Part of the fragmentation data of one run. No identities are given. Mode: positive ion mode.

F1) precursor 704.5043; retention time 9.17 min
m/z:
563.488 564.492 313.271 329.235 226.946 325.264 251.237 233.223 362.905 239.232
I(rel):
100 43 12 9 8 6 6 5 4 4

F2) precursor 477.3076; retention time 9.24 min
m/z:
153.049 477.306 305.162 365.184 417.288 289.138 171.061 366.203 410.227 193.041 404.846 53.980 309.668 342.807 422.843 135.001 154.053 306.223
I(rel):
100 87 40 34 26 26 24 22 22 20 20 20 19 18 18 17 17 17

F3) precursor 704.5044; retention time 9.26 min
m/z:
563.487 564.493 226.946 565.499 282.275 313.266 413.251 135.112 558.745 701.406 421.176 294.275 419.260 327.240 314.277 281.134 295.277 512.769
I(rel):
100 41 12 8 7 7 6 6 5 5 5 5 5 5 5 4 4 4

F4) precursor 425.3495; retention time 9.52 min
m/z:
425.349 220.924 240.911 222.902 289.910 315.923 380.390 244.161 284.157 252.214 223.900 286.169 217.075 386.841 241.911 327.884 236.235 136.926
I(rel):
100 13 9 8 6 6 6 6 6 6 5 5 5 5 5 5 5 5

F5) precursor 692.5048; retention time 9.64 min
m/z:
551.489 552.494 239.232 553.491 226.946 313.265 288.915 689.519 282.276 500.302
I(rel):
100 53 15 11 10 8 6 5 5 4

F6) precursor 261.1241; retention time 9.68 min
m/z:
175.058 176.061 147.063 188.063 261.128 189.073 160.063 248.133 246.112 146.054 245.111 214.116 232.051 228.110 53.042 144.976 222.124 159.038
I(rel):
100 34 20 17 13 12 8 8 7 7 7 6 5 5 5 5 5 5

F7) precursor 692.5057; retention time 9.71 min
m/z:
551.488 552.492 553.496 282.273 239.230 313.262 554.496 240.236 689.445 454.291 479.353
I(rel):
100 46 13 11 10 9 6 5 5 5 4

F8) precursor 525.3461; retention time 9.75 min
m/z:
285.142 313.173 525.345 314.173 286.146 312.166 235.160 263.190 287.138
I(rel):
100 92 33 16 14 6 6 6 5

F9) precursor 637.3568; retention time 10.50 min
m/z:
569.370 226.945 570.373 571.369 158.960 227.948
I(rel):
100 35 33 18 5 4

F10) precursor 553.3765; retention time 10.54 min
m/z:
313.172 553.376 314.175 263.192 315.171
I(rel):
100 20 16 9 5

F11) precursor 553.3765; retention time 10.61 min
m/z:
313.172 553.375 314.175 315.172 263.189 551.342 264.194
I(rel):
100 18 15 9 7 5 5

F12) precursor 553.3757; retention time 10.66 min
m/z:
313.173 314.177 553.377 263.191 264.196 312.165
I(rel):
100 24 20 13 5 5

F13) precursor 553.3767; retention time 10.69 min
m/z:
313.173 553.378 314.176 263.190 315.173 216.914 296.193 551.346 285.053 262.220
I(rel):
100 33 21 9 7 6 5 5 4 4

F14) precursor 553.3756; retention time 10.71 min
m/z:
313.171 553.378 314.174 263.190 551.338 316.176 315.168 312.163 258.760 253.916 299.193 234.999 285.994 313.104 216.916
I(rel):
100 35 26 15 9 9 7 7 5 4 4 4 4 4 4

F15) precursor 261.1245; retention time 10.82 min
m/z:
175.058 176.062 188.066 147.063 189.068 247.124 245.110 235.203 174.051 241.746 248.120 131.065 160.070 146.970 133.049 187.051 160.204 204.105
I(rel):
100 20 18 13 10 9 9 6 6 6 6 6 5 5 5 5 5 5

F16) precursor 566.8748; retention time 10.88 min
m/z:
226.945 158.959 390.838 227.946 564.602
I(rel):
100 36 6 6 5

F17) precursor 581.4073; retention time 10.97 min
m/z:
341.204 313.172 581.404 314.178 342.205 291.221 292.227 242.918 226.943 263.191 158.959 579.331 308.897 315.172 240.913 312.868 286.171 330.886
I(rel):
100 79 69 30 15 15 10 9 9 8 7 6 6 6 6 5 5 4

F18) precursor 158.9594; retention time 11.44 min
m/z:
145.071 146.079 143.068 131.055 133.068 54.979 115.052 116.058 119.070 147.081 104.046 118.063 144.075 133.041 132.064 106.014 134.092 157.080
I(rel):
100 76 25 19 15 13 12 12 11 11 11 11 11 11 10 10 10 9

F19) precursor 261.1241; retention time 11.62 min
m/z:
175.058 188.063 261.122 147.067 248.128 176.061 245.115 168.150 216.835 161.084 219.087 174.059 145.141 82.884 186.085 60.968 146.055 212.063
I(rel):
100 25 13 12 10 10 9 9 8 8 7 7 7 7 6 6 6 6

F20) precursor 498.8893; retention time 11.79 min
m/z:
226.945 158.960 260.159 496.319 496.403 358.949 227.940 261.160 455.293 496.818 244.173 245.172 159.965 162.053 285.057 320.076 63.026 158.923
I(rel):
100 85 29 16 16 14 11 9 7 7 6 6 6 6 6 6 6 6

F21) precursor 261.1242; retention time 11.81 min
m/z:
175.058 147.061 188.064 176.062 261.125 189.073 234.109 123.859 174.055 170.075 173.087 137.101 258.114 128.852 170.093 160.070 203.083 247.121
I(rel):
100 22 21 21 20 11 10 9 9 8 8 7 7 7 7 7 7 7

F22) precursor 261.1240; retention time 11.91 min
m/z:
175.058 188.067 147.063 261.125 176.062 205.092 162.047 215.267 185.084 249.153 97.014 175.029 247.119 199.086 146.057 228.937 104.051 248.120
I(rel):
100 32 22 20 19 15 13 13 12 12 12 12 12 11 11 11 10 10

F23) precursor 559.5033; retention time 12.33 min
m/z:
559.504 226.941 218.909 327.218 303.223 158.054 314.877 208.935 293.981 249.131 445.374 526.356 269.025 275.193 402.832 472.341 180.943 288.188
I(rel):
100 11 6 5 5 4 4 4 4 3 3 3 3 3 3 3 3 3

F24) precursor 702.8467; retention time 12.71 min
m/z:
226.945 362.918 294.931 158.960 227.950 430.901 49.942 693.500 363.916
I(rel):
100 51 19 15 11 9 5 4 4

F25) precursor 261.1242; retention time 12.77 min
m/z:
175.058 176.062 261.124 147.064 188.066 248.127 130.065 177.071 101.107 157.095 202.082 253.045 245.116 170.166 187.054 189.064 250.914 111.120
I(rel):
100 31 23 22 21 15 13 10 8 8 8 8 7 7 7 7 7 7

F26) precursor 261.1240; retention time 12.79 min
m/z:
175.057 188.064 176.064 261.127 147.062 174.834 203.080 190.070 96.060 167.947 159.043 242.151 124.975 257.280 69.979 175.165 135.034 159.061
I(rel):
100 34 26 19 16 10 10 10 10 10 9 9 9 9 9 9 8 8

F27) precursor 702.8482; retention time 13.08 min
m/z:
226.945 362.918 294.932 158.958 430.905 363.923 227.952
I(rel):
100 36 14 12 9 5 4

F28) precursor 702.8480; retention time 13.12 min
m/z:
226.945 362.917 294.931 430.901 158.960 227.949
I(rel):
100 33 14 12 10 7

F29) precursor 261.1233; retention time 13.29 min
m/z:
175.057 188.065 218.928 212.912 176.062 232.848 198.921 152.945 180.928 229.913 232.930 202.924 147.062 172.073 118.067 110.120 209.888 249.151
I(rel):
100 33 32 24 21 21 20 20 17 17 16 16 15 15 15 14 14 14

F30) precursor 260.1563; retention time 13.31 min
m/z:
175.058 260.156 236.941 218.928 200.919 189.069 216.938 188.066 125.935 224.910 134.941 194.904 175.031 238.875 156.075 176.065 162.912 219.921
I(rel):
100 89 39 28 24 18 17 17 16 16 14 13 13 13 13 12 12 12

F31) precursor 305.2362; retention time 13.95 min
m/z:
263.897 227.876 245.885 269.919 237.875 242.901 209.868 281.912 246.885 247.895 250.856 265.899 280.938 249.058 191.914 73.033 260.921 271.926
I(rel):
100 84 56 42 27 23 17 17 16 15 14 14 14 14 14 13 13 13

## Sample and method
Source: Pseudomonas aeruginosa
Instrument: maXis
Study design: Crude extracts of Pseudomonas aeruginosa clinical isolates were profiled by LC-MS, with PAO1 reference strain runs and blanks included.
Method: maXis
Strain: clinical isolate
Extract: crude extract
Study: Pseudomonas aeruginosa clinic isolates crude extraction Dataset
Accession: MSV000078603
